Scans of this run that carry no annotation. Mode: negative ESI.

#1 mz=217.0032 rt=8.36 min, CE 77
strong (>30%): 59.014 174.993
medium (5-30%): 217.002
weak (<5%): 147.170

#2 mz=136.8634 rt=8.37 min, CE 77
strong (>30%): 136.863
medium (5-30%): 40.954 77.967

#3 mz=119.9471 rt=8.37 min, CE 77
strong (>30%): 61.989
medium (5-30%): 45.994 110.944

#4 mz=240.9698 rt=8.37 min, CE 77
strong (>30%): 59.014
medium (5-30%): 62.091 229.180

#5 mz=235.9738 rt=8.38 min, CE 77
strong (>30%): 59.014
medium (5-30%): 99.668 110.580 125.177 136.475 164.768 195.377

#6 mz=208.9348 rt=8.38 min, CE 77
strong (>30%): 74.591 99.602 105.174 107.341 146.542 196.691 197.003

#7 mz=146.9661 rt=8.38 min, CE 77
strong (>30%): 61.988
weak (<5%): 45.994

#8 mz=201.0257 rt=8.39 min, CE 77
strong (>30%): 59.014
medium (5-30%): 157.036
weak (<5%): 175.009 201.026

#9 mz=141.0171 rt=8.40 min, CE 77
strong (>30%): 59.014

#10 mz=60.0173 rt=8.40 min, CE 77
strong (>30%): 60.017

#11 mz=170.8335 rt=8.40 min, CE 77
strong (>30%): 170.833
weak (<5%): 78.967 79.289 109.416 166.222

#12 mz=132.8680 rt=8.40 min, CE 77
strong (>30%): 132.868
weak (<5%): 65.622 71.227 72.851 119.751

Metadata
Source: Escherichia coli
Mass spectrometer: Thermo Orbitrap Exploris 240
Sample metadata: time: 2 h; strain: clinical isolate; dose: 4x MIC; material: bacterial cell pellet; timepoint: 2h; treatment: 4MIC CZA - 0MIC TGC
Dataset: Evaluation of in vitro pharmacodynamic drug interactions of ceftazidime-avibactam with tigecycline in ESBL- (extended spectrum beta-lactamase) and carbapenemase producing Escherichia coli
